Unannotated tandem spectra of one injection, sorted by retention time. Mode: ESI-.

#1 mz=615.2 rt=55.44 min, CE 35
ProductMz	307.2	349.1	425.2	427.3	469.2	471.1	509.3	513.1	570.7	571.3
int	13	8	22	100	97	40	34	8	5	16

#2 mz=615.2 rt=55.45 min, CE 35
ProductMz	307.2	349.2	425.2	427.3	451.2	469.1	471.1	509.3	513.1	571.2
int	13	5	27	99	5	100	36	33	5	21

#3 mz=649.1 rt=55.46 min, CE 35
ProductMz	313.2	473.4	588.8	589.4	604.2	605.2	607.0	617.2	627.1	631.0
int	5	4	2	4	5	100	3	4	5	14

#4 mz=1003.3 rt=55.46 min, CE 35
ProductMz	501.5	773.2	827.5	849.2	911.0	922.3	924.2	942.6	957.7	959.3
int	41	11	15	11	24	11	13	21	21	100

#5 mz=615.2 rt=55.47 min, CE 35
ProductMz	425.2	426.1	427.3	428.2	469.2	470.2	471.2	472.2	510.2	572.3
int	13	24	32	100	28	100	16	35	41	17

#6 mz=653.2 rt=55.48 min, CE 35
ProductMz	299.0	300.1	315.0	323.1	329.1	353.2	477.2	507.4	509.1	609.2
int	4	11	61	100	52	4	13	11	6	6

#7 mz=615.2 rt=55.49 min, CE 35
ProductMz	307.2	349.2	425.1	427.2	451.3	469.1	471.2	509.3	513.1	571.1
int	11	5	28	100	5	89	38	32	5	18

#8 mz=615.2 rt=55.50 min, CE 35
ProductMz	425.2	426.1	427.2	428.2	469.2	470.2	471.3	472.2	510.2	572.2
int	12	20	33	100	29	99	15	38	37	17

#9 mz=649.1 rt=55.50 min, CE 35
ProductMz	313.2	361.3	373.2	586.9	589.2	604.5	605.2	617.3	630.6	631.4
int	7	6	5	7	22	9	100	9	13	30

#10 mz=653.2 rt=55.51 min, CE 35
ProductMz	271.1	300.2	314.2	315.2	323.1	329.1	477.2	507.4	509.1	609.1
int	5	11	11	57	100	48	12	5	9	5

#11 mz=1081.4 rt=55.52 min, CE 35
ProductMz	563.2	589.0	787.4	905.3	919.0	923.3	961.4	1021.4	1037.2	1062.0
int	26	13	8	44	8	13	8	15	100	17

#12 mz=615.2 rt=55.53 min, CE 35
ProductMz	425.1	426.1	427.3	428.2	469.2	470.2	471.1	472.1	510.3	572.1
int	12	25	47	98	35	100	12	42	36	18

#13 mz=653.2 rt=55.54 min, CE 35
ProductMz	271.1	300.2	314.3	315.1	323.1	329.1	477.2	491.2	509.2	609.2
int	5	12	12	54	100	48	12	4	9	6

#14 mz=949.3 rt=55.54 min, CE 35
ProductMz	589.3	605.2	617.1	679.1	743.2	795.3	815.2	823.4	905.2	930.9
int	12	10	11	23	35	13	62	11	100	21

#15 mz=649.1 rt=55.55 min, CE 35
ProductMz	313.1	329.3	361.1	373.0	587.3	604.2	605.2	606.8	617.2	631.1
int	26	15	25	20	38	16	100	16	31	82

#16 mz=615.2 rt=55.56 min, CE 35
ProductMz	427.2	428.2	429.2	469.3	470.3	471.2	473.2	511.3	515.3	573.2
int	38	32	67	19	27	100	79	30	27	19

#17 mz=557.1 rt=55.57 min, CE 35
ProductMz	349.2	471.1	513.1
int	4	5	100

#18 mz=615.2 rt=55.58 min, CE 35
ProductMz	427.2	428.3	429.3	470.2	471.1	472.1	473.3	511.3	515.2	573.1
int	36	30	65	24	100	13	70	29	22	16

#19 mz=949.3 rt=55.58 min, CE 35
ProductMz	334.9	375.3	457.2	679.2	743.2	757.1	815.2	863.7	905.3	931.3
int	14	14	16	29	56	15	89	23	100	26

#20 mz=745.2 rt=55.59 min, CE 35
ProductMz	269.1	475.2	545.2	563.2	625.3	700.4	701.4
int	38	8	100	11	2	3	4

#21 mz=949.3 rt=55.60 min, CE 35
ProductMz	679.0	680.3	700.1	743.2	744.3	796.2	815.5	816.2	906.3	932.3
int	53	34	41	30	69	30	39	100	66	43

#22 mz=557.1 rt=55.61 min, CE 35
ProductMz	349.2	469.2	471.1	513.1
int	5	2	5	100

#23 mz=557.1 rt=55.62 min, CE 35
ProductMz	163.1	349.2	471.2	472.2	513.0	514.2
int	2	4	4	3	100	51

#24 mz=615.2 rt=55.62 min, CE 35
ProductMz	427.2	428.3	429.3	469.3	470.4	471.2	472.3	473.2	511.2	515.1
int	55	40	80	26	30	100	22	73	37	26

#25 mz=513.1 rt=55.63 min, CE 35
ProductMz	163.1	187.1	325.2	349.1	469.2
int	65	2	6	100	63

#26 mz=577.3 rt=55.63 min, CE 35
ProductMz	223.1	373.2	489.2	517.4	531.4	533.2	535.3	541.3	545.1	559.0
int	20	43	48	24	100	29	28	35	55	22

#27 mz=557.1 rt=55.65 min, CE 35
ProductMz	349.2	469.2	471.1	513.1
int	3	2	5	100

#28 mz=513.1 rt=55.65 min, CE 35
ProductMz	163.1	187.0	325.1	349.1	469.2
int	66	2	4	100	59

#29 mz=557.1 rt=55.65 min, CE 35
ProductMz	349.2	471.4	513.1	514.2
int	3	6	100	28

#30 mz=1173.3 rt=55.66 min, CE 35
ProductMz	609.5	627.3	799.4	801.1	845.0	852.4	997.7	1011.3	1039.2	1043.5
int	20	32	18	13	12	39	21	100	9	32

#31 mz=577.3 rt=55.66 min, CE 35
ProductMz	200.0	373.2	397.1	408.5	415.5	494.8	531.5	533.4	547.9	559.0
int	28	82	44	34	82	47	52	54	68	100

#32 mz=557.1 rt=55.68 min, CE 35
ProductMz	163.0	349.0	471.1	513.1	514.0
int	2	2	5	100	19

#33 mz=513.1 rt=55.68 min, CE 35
ProductMz	163.0	325.1	349.1	469.1
int	60	4	100	58

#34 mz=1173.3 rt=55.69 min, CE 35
ProductMz	501.6	529.1	719.6	903.6	999.1	1113.5	1129.3
int	40	64	45	100	31	22	20

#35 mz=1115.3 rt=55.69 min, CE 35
ProductMz	705.5	725.7	818.3	865.5	1028.3	1029.5
int	35	26	40	100	78	47

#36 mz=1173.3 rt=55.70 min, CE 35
ProductMz	485.6	772.4	846.2	903.1	921.6	1042.6	1044.3	1086.1	1130.0	1156.0
int	38	62	36	30	29	31	100	63	64	95

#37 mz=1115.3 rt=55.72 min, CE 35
ProductMz	477.5	619.0	1097.2
int	51	41	100

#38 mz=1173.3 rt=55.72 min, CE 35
ProductMz	485.2	865.6	903.3	985.7	1019.3	1041.5	1047.1	1086.8	1097.4	1155.4
int	26	37	100	24	54	42	33	33	28	36

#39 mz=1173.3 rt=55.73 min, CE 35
ProductMz	567.4	997.8	998.6	1022.9	1040.9	1043.2	1044.0	1085.5	1154.3	1155.1
int	63	49	34	41	38	100	32	60	98	74

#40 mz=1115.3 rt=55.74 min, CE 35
ProductMz	417.4	585.7	945.4	958.4	985.7	1027.9	1030.5	1072.0	1084.3	1097.6
int	19	17	15	15	48	28	32	60	58	100

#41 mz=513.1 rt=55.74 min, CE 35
ProductMz	163.1	164.1	187.0	325.2	326.2	349.1	350.1	410.3	469.2	470.3
int	83	23	4	6	4	100	71	2	48	57

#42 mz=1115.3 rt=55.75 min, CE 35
ProductMz	419.3	1029.4
int	44	100

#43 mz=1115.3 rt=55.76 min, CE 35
ProductMz	556.0	558.2	587.3	667.0	1028.3	1030.6	1049.8	1072.2	1097.8	1099.0
int	15	34	32	31	12	11	28	100	65	37

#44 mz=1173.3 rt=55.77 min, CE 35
ProductMz	505.2	722.5	944.3	998.2	1028.1	1044.1	1086.3	1088.2	1130.1	1156.0
int	14	43	34	40	16	19	37	21	100	35

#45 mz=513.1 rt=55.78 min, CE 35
ProductMz	163.0	164.0	187.1	325.2	326.2	349.2	350.1	469.2	470.2
int	81	20	5	6	3	100	64	43	56

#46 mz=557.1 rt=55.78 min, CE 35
ProductMz	513.2	514.7	515.3
int	3	14	100

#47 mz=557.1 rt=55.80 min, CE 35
ProductMz	473.2	513.1	515.2
int	2	2	100

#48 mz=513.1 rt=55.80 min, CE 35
ProductMz	163.0	164.1	187.0	325.1	349.1	350.2	469.2	470.2
int	83	21	4	7	100	61	49	49

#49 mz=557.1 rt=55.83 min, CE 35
ProductMz	473.2	513.0	514.5	515.2
int	4	3	12	100

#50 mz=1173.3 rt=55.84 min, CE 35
ProductMz	658.6	664.9	825.4	899.4	998.3	1011.3	1031.3	1045.0	1089.3	1131.0
int	10	12	20	23	14	14	10	16	41	100

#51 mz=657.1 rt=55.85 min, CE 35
ProductMz	378.1	379.1	405.1	495.5	512.3	524.1	525.1	571.3	612.0	613.1
int	20	21	26	81	11	34	100	14	17	22

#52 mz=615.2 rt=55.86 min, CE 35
ProductMz	307.1	349.1	425.2	427.2	451.1	469.1	471.1	509.2	513.1	571.2
int	11	6	24	100	5	99	35	31	6	14

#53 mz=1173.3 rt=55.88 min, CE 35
ProductMz	669.3	864.5	899.7	1131.2	1156.8	1157.5
int	38	54	42	100	21	99

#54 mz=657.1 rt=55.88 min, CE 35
ProductMz	378.9	416.9	494.7	495.4	511.2	524.4	525.2	571.0	612.0	613.2
int	45	23	16	59	16	33	100	67	32	27

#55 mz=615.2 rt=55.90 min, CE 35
ProductMz	307.2	349.2	425.1	427.2	451.2	469.2	471.1	509.1	513.2	571.1
int	13	5	27	100	5	99	40	39	5	16

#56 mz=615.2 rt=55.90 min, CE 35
ProductMz	425.2	426.2	427.2	428.2	469.3	470.2	471.2	472.1	510.3	572.3
int	16	19	32	100	34	97	15	43	42	12

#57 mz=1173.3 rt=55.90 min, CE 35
ProductMz	573.3	899.7	967.3	995.6	1086.7	1095.2	1131.0	1131.7	1156.4	1157.6
int	28	17	45	46	100	17	48	43	36	38

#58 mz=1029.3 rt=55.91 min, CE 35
ProductMz	387.3	605.7	691.6	969.5	985.1
int	40	14	17	50	100

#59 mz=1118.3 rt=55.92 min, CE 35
ProductMz	494.0	523.2	563.0	587.6	605.2	619.4	845.9	942.5	1032.5	1099.1
int	17	53	33	19	21	34	17	70	39	100

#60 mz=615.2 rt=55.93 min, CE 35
ProductMz	307.2	349.2	425.2	427.2	469.2	471.1	509.3	513.2	553.0	571.2
int	17	6	26	100	98	41	30	8	5	16

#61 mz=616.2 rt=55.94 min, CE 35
ProductMz	425.1	426.1	427.2	428.2	469.2	470.2	471.2	472.2	510.2	572.2
int	18	20	52	100	47	88	20	33	37	14

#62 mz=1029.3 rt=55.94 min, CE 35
ProductMz	450.4	587.0	595.9	614.3	805.3	814.2	852.3	979.8	985.4	1011.6
int	100	52	62	75	28	50	47	68	84	47

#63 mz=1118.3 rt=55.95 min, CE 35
ProductMz	641.1	668.2	780.0	807.6	887.5	1045.6	1059.6	1074.1	1086.3	1100.8
int	30	25	30	33	29	23	41	22	41	100

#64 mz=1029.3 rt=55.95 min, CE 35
ProductMz	325.3	329.2	471.9	846.8	944.2	985.3	986.1	986.8	1012.4
int	2	5	2	3	3	10	100	2	4

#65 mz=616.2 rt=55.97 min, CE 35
ProductMz	425.1	426.2	427.2	428.2	469.2	470.2	471.4	472.1	510.2	572.2
int	12	21	39	100	34	96	22	35	45	18

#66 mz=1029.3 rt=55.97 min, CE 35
ProductMz	486.9	571.2	629.2	985.1	1010.1
int	13	18	31	100	13

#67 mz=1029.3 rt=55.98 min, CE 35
ProductMz	686.2	828.5	854.4	968.2	986.2
int	3	2	3	3	100

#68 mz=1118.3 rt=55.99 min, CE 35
ProductMz	629.0	841.7	863.2	893.4	1012.0	1027.8	1057.7	1070.3	1073.4	1099.4
int	15	17	24	14	30	26	100	35	48	41

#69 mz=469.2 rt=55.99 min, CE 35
ProductMz	143.1	145.1	163.0	187.0	289.3	349.2	409.3
int	3	53	35	12	4	100	5

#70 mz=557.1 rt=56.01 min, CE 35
ProductMz	163.1	349.2	469.2	471.2	513.1
int	3	4	2	4	100

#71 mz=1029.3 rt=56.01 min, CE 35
ProductMz	540.1	986.1
int	2	100

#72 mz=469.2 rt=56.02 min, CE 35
ProductMz	145.0	163.0	187.0	216.9	325.2	349.2	409.3	427.0
int	56	36	13	3	3	100	6	3

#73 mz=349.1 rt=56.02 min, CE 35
ProductMz	117.0	119.0	145.0	161.1	163.0	187.0	203.1	289.1	307.1	331.1
int	7	16	100	3	44	6	3	6	3	3

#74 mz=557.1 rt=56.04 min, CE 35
ProductMz	163.1	349.1	469.2	471.1	513.0
int	2	4	2	5	100

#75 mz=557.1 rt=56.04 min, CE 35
ProductMz	162.9	349.1	513.0	514.1
int	2	4	100	13

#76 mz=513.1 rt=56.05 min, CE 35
ProductMz	163.0	187.0	325.1	349.1	409.3	469.2
int	56	3	3	100	3	56

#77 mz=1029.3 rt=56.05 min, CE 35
ProductMz	479.3	546.3	587.2	831.7	854.6	927.2	943.3	959.4	987.1	1013.0
int	3	3	2	3	8	2	7	4	100	2

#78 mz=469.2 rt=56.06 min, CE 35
ProductMz	143.1	145.0	163.0	187.1	217.0	289.2	325.2	349.1	409.3	427.3
int	3	60	42	16	2	3	4	100	5	3

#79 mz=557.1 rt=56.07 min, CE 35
ProductMz	163.1	349.2	471.1	513.0
int	2	5	6	100

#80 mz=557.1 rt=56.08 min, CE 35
ProductMz	349.2	471.2	513.1
int	2	4	100

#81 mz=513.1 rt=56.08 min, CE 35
ProductMz	163.1	187.1	325.2	349.2	409.2	469.2
int	71	3	6	100	4	66

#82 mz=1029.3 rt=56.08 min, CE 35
ProductMz	415.6	485.2	586.0	599.5	823.2	855.5	945.1	987.2	1011.8	1013.2
int	2	2	4	2	6	17	6	100	3	12

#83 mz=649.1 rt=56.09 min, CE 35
ProductMz	283.0	481.3	487.3	563.0	587.1	604.4	605.2	607.3	630.5	631.3
int	5	6	16	11	5	8	100	5	6	10

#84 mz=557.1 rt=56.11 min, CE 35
ProductMz	349.2	469.2	471.2	513.1	514.1
int	4	3	4	100	6

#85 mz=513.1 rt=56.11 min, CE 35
ProductMz	163.0	187.0	325.1	349.1	409.2	469.2
int	58	3	5	100	2	64

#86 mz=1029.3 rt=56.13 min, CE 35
ProductMz	369.2	677.4	682.6	825.3	855.4	945.3	985.2	987.3	1011.8	1013.3
int	4	4	3	6	8	7	4	100	3	9

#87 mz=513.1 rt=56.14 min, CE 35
ProductMz	163.0	164.0	187.2	325.2	326.2	349.2	350.2	410.2	469.3	470.2
int	88	30	4	4	5	100	97	6	26	87

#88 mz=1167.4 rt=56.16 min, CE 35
ProductMz	605.2	1007.0	1079.2	1122.8	1123.4
int	2	5	100	6	3

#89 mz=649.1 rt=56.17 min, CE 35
ProductMz	481.2	487.2	587.2	588.4	604.5	605.2	616.6	621.1	630.5	631.3
int	9	12	4	5	16	100	4	4	4	10

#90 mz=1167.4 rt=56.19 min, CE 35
ProductMz	605.3	1079.2	1122.9	1148.4
int	3	100	4	4

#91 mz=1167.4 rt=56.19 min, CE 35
ProductMz	587.0	685.5	996.0	1007.8	1079.0	1080.4	1081.9	1124.1	1132.3	1137.0
int	4	5	5	6	7	100	17	17	6	4

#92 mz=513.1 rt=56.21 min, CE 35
ProductMz	163.1	164.0	187.1	349.2	350.2	410.3	468.4	469.2	470.2	492.1
int	57	32	5	47	100	11	4	5	82	8

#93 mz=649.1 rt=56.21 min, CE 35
ProductMz	283.2	481.3	487.3	501.2	562.6	588.1	589.2	605.1	613.2	631.2
int	3	9	7	3	3	2	2	100	2	9

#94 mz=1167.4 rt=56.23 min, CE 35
ProductMz	605.3	1006.9	1079.4	1122.9	1123.5
int	3	4	100	5	2

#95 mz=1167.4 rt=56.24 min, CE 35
ProductMz	545.1	567.4	597.0	1038.1	1066.5	1078.6	1080.3	1122.7	1123.7	1150.3
int	4	3	3	2	2	2	100	5	3	4

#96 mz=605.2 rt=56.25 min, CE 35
ProductMz	269.1	311.1	443.2	455.1	473.1	545.2	561.1	563.2	587.4
int	100	5	7	4	35	39	2	72	5

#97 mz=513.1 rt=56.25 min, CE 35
ProductMz	163.0	164.0	326.2	349.2	350.2	410.3	469.2	470.1	470.8	496.3
int	52	33	7	49	100	9	12	99	4	7

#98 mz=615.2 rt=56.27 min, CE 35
ProductMz	307.2	349.2	425.1	427.2	451.1	469.2	471.1	509.3	513.1	553.1
int	20	9	12	66	20	100	99	18	23	19

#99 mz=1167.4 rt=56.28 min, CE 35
ProductMz	606.2	1068.1	1080.2	1082.2	1124.1
int	4	3	100	2	9

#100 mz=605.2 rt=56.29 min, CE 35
ProductMz	269.1	311.1	443.2	455.2	473.2	544.7	545.3	561.3	563.2	587.3
int	100	5	6	3	38	3	38	3	75	5

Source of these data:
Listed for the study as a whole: Petroselinum crispum, blank sample
Acquired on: LTQ-FT (Thermo Fisher Scientific)
This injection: treatment: greenhouse grown, 15N labeled; organism: Petroselinum crispum; cultivar: Paramount; tissue: shoot
Data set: LC-MS analysis of parsley
